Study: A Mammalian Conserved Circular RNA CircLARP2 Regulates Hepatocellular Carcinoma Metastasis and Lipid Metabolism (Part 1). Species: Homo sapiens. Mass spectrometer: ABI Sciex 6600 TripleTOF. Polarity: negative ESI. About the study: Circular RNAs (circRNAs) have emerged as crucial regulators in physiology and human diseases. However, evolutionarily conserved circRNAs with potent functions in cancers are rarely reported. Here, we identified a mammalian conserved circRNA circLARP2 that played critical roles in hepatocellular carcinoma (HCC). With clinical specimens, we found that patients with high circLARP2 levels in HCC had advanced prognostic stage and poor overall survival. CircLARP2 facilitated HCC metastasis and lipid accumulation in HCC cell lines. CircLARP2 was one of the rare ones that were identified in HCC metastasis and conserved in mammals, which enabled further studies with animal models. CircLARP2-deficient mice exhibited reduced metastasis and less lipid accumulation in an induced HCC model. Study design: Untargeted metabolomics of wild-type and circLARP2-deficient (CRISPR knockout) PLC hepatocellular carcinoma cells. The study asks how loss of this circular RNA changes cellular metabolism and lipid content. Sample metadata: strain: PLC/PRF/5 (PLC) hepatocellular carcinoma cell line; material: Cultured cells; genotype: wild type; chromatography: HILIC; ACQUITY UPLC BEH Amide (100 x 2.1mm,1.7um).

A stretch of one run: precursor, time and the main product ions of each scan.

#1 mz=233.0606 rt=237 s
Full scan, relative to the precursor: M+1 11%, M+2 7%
41.9952(3) | 56.0480(3) | 57.0369(3) | 58.9965(3)
59.0171(7) | 69.0351(7) | 70.0322(7) | 72.0097(3)
72.0479(17) | 74.0256(100) | 80.0466(3) | 85.0376(3)
87.0067(3) | 89.0236(3) | 97.0355(7) | 98.0639(17)
99.0515(7) | 100.0019(7) | 107.0595(3) | 111.0580(10)
113.0705(71) | 117.0403(3) | 125.0691(3) | 129.0269(3)
135.0442(3) | 136.9384(3) | 148.9852(3) | 155.0853(3)
178.8555(3) | 187.0734(17)

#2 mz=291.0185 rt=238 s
42.9982(33) | 46.9995(67) | 61.9864(33) | 74.0220(33)
82.0274(33) | 98.0221(67) | 98.0667(67) | 100.0061(100)
111.0372(67) | 112.0374(33) | 113.0705(100) | 113.0854(67)
115.0152(33) | 123.0502(33) | 137.0420(33) | 149.0727(33)
150.0539(33) | 155.0765(33) | 171.0610(33) | 174.9812(33)
180.0489(100) | 181.0477(33) | 187.0695(67) | 193.0552(67)
199.0003(33) | 201.0213(33)

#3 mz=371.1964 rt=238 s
73.0376(33) | 88.0413(100) | 127.0522(33) | 129.1100(33)
130.0841(67) | 145.0683(67) | 157.1323(33) | 185.1679(33)
223.0081(33) | 225.1620(33) | 242.1772(33) | 270.2242(33)
285.1927(67) | 309.2254(33)

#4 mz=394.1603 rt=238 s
59.0149(100) | 78.9604(50) | 92.9207(50) | 164.0641(50)
172.0659(50) | 234.1175(50) | 285.9668(50) | 285.9834(50)
320.1251(100) | 350.1182(50) | 371.2241(50)

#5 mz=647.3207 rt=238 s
152.9925(8) | 315.0443(8) | 320.1251(17) | 331.2698(17)
645.2864(8) | 647.3297(100)

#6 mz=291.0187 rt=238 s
42.9992(33) | 46.9889(33) | 46.9995(100) | 74.0220(33)
82.0300(33) | 91.0181(33) | 92.9262(33) | 98.0222(33)
111.0299(33) | 112.0375(33) | 113.0705(67) | 123.0503(33)
149.0744(33) | 150.0522(67) | 155.0783(33) | 199.0717(67)
201.0293(33) | 219.8447(67) | 254.9476(33)

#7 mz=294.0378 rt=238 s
61.9853(4) | 91.0194(7) | 98.0110(4) | 113.0705(4)
114.0558(4) | 147.0296(4) | 150.0333(4) | 162.0403(7)
176.0031(4) | 192.0511(100) | 241.0634(4)

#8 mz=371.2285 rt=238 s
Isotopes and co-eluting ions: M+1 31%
73.0376(33) | 87.0513(33) | 88.0360(33) | 116.9249(33)
129.0605(33) | 129.0701(33) | 130.0890(33) | 141.0149(33)
143.1151(33) | 183.1106(33) | 192.0491(67) | 200.1020(33)
214.1588(100) | 236.0695(33) | 256.0706(33) | 275.0524(33)
278.0059(33) | 285.1857(33) | 309.2206(33) | 327.2440(33)

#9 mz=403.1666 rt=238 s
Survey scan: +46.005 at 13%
87.0579(50) | 88.0387(50) | 129.0717(100) | 158.0196(50)
225.1642(50) | 317.1404(50)

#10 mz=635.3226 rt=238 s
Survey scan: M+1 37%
152.9978(5) | 241.0088(4) | 307.2668(7) | 315.0469(5)
621.3026(6) | 623.3110(100) | 624.3253(7)

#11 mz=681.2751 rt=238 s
307.2618(6) | 480.3049(6) | 557.0123(6) | 599.3265(12)
621.2675(12) | 621.2990(48) | 621.3411(6) | 622.2836(6)
623.3215(100) | 624.3042(12) | 624.3182(18) | 624.3323(12)
635.3275(31) | 636.2983(6) | 645.2509(6) | 663.2787(6)

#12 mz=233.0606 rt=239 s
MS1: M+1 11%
41.9989(6) | 56.0522(6) | 57.0370(8) | 72.0431(14)
74.0244(100) | 85.0389(6) | 98.0639(6) | 99.0529(6)
100.0076(6) | 111.0521(6) | 113.0705(30) | 116.0695(6)
137.0749(6) | 187.0677(11)

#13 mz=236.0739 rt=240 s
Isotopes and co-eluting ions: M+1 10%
46.9956(30) | 65.9976(5) | 66.0079(5) | 68.0104(10)
92.0276(16) | 95.0252(25) | 107.0232(5) | 114.0543(7)
116.0256(5) | 119.0402(32) | 120.0203(7) | 122.0345(51)
147.0296(100) | 148.0502(5) | 150.0281(18) | 162.0421(30)
174.0401(10) | 190.0390(20) | 191.0437(12) | 192.0511(81)

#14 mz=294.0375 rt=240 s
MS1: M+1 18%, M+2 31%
91.0207(9) | 119.0372(6) | 122.0330(12) | 147.0364(25)
150.0316(6) | 162.0421(15) | 174.0383(6) | 192.0530(100)
206.0509(6) | 236.0911(6)

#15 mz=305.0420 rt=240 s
61.9897(46) | 84.0441(9) | 89.0051(18) | 91.0194(100)
92.9289(9) | 122.0330(9) | 161.8400(9) | 164.0498(9)
192.0472(37) | 236.0695(9)

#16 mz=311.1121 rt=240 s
89.0250(50) | 91.0181(50) | 100.0048(50) | 135.0409(50)
147.0330(100) | 148.0400(50) | 152.0728(50) | 159.0439(100)
177.0617(100) | 180.0489(50) | 257.9245(50)

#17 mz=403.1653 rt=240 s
59.0117(25) | 88.0360(50) | 129.0653(100) | 148.0451(25)
159.0475(25) | 201.0632(25) | 219.0766(25) | 222.0587(25)
311.1087(25) | 317.1679(50) | 359.1706(25)

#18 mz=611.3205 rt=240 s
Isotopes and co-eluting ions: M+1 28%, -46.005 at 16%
152.9926(5) | 241.0132(5) | 291.2303(5) | 295.2679(8)
315.0420(5) | 431.2458(5) | 599.3162(100) | 600.3038(5)
600.3348(5) | 607.2714(8) | 607.2956(11) | 611.3259(81)

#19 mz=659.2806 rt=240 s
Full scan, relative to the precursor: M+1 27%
315.0444(4) | 431.2516(4) | 599.3230(100) | 600.3038(8)
600.3245(12) | 601.3164(22) | 601.3474(12) | 611.3051(40)
611.3607(8) | 612.2956(4)

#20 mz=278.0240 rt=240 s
84.0454(5) | 89.0064(15) | 91.0221(100) | 188.0452(5)

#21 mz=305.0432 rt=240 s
61.9864(24) | 61.9941(6) | 84.0441(6) | 89.0024(6)
91.0207(100) | 116.0680(6) | 220.0739(6)

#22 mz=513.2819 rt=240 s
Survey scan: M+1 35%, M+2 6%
91.0194(16) | 130.0842(8) | 137.0650(8) | 153.0725(32)
228.0981(8) | 252.1418(8) | 382.2395(8) | 383.2429(24)
383.2538(8) | 511.6536(8) | 513.2854(100)

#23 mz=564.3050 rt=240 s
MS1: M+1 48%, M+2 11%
144.0799(6) | 144.0867(4) | 156.0843(4) | 174.0864(4)
258.1163(8) | 307.1411(4) | 513.2822(4) | 534.2968(100)
535.2911(10) | 546.2767(14) | 546.3096(8) | 547.2854(4)
564.2986(73)

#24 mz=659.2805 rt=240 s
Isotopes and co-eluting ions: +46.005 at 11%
283.2621(6) | 597.2814(4) | 599.3162(100) | 600.3038(6)
600.3245(4) | 601.3336(9) | 619.2867(27) | 657.2670(9)
659.2859(9)

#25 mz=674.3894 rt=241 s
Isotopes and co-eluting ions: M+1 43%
348.1624(5) | 442.8549(2) | 534.2678(2) | 564.2990(5)
595.2780(5) | 595.3157(2) | 597.2714(2) | 597.3161(7)
599.2924(10) | 599.3165(33) | 599.3508(5) | 600.3110(5)
630.2308(2) | 638.3596(2) | 657.2602(7) | 657.2854(5)
657.3142(2) | 674.3988(100)

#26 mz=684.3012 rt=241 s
283.2670(3) | 348.1703(3) | 546.2901(3) | 595.2951(3)
597.3058(10) | 599.2820(6) | 599.3233(100) | 600.3282(13)
602.3232(3) | 648.2923(3) | 648.3317(6) | 657.2710(3)
674.3405(6) | 674.3806(22) | 675.3845(6) | 675.4246(3)
684.2982(16)

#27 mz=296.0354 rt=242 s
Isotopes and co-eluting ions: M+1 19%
41.9980(11) | 61.9875(23) | 114.0214(23) | 122.0315(11)
147.0314(23) | 164.8373(11) | 186.0391(23) | 192.0551(100)

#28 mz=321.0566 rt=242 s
59.0106(6) | 61.9864(18) | 91.0235(18) | 91.0288(6)
100.9287(6) | 114.0544(6) | 147.0297(12) | 147.0348(6)
151.0264(6) | 162.0404(6) | 174.0532(6) | 190.0391(6)
192.0531(100) | 236.0524(6) | 236.0783(18) | 236.0891(6)

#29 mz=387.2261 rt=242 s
59.0128(50) | 73.0388(50) | 74.0208(50) | 103.0530(50)
115.0846(50) | 130.0810(50) | 200.1398(50) | 256.2011(50)
313.2316(50) | 343.1909(100) | 350.2289(50) | 357.2108(50)

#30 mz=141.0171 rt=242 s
58.8347(3) | 59.0138(100)

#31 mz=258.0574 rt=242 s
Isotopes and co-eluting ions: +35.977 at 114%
59.0106(4) | 61.9864(4) | 89.0050(8) | 91.0220(17)
93.0169(8) | 166.8638(8) | 168.8645(8) | 184.8582(4)
184.8697(8) | 186.8658(4) | 201.8388(39) | 203.8340(100)
204.8262(4) | 219.8446(17) | 219.8571(8) | 221.8220(4)
221.8429(21) | 221.8575(8) | 239.8996(4)

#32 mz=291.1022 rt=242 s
41.9970(50) | 61.9853(50) | 74.0232(50) | 84.0479(50)
89.0196(50) | 128.0376(100) | 149.0743(50) | 166.8584(50)
166.8711(50) | 167.0889(50) | 171.0536(50) | 193.0649(50)
197.0644(50) | 221.8408(50)

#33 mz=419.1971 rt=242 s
88.0386(100) | 103.0515(50) | 119.9448(50) | 148.0228(50)
283.2690(50) | 284.9127(50) | 365.8183(50) | 389.1657(50)
389.1823(50)

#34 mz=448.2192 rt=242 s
72.9967(50) | 74.0292(100) | 130.0600(50) | 160.0733(50)
243.1008(50) | 347.1088(50) | 414.1556(50) | 419.2094(50)

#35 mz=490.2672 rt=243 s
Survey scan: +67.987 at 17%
92.9288(50) | 158.0954(100) | 229.0880(50) | 229.1071(50)
259.0991(50) | 305.1593(50) | 326.1136(50) | 348.2014(50)

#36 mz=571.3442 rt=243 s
118.0518(7) | 152.9959(20) | 187.1117(7) | 236.0780(7)
241.0043(13) | 241.0130(20) | 243.1468(13) | 255.2279(20)
315.0443(20) | 316.0501(7) | 336.0101(7) | 391.2224(20)
391.2364(7) | 435.2436(13) | 470.2966(7) | 483.3179(7)
527.2878(13) | 527.3233(93) | 528.3240(13) | 541.2828(7)
571.3363(100)

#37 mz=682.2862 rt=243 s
241.0021(6) | 243.1358(6) | 255.2301(12) | 315.0392(6)
335.7475(6) | 391.2113(6) | 527.2781(6) | 527.3233(19)
527.3362(6) | 553.3171(6) | 571.2859(47) | 571.3296(18)
572.2772(6) | 572.2872(12) | 572.3444(6) | 597.2879(100)
598.3117(6) | 600.3378(6) | 614.2369(6) | 682.2773(12)

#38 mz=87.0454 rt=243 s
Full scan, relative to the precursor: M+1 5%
41.0041(100)

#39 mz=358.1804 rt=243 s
46.9956(67) | 59.0127(33) | 61.9908(33) | 92.9234(33)
107.0275(33) | 130.0809(33) | 190.0776(100) | 203.0844(33)
216.9975(33)

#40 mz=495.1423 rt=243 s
152.9855(25) | 192.0490(100) | 236.0737(50) | 243.1074(25)
407.0687(50)
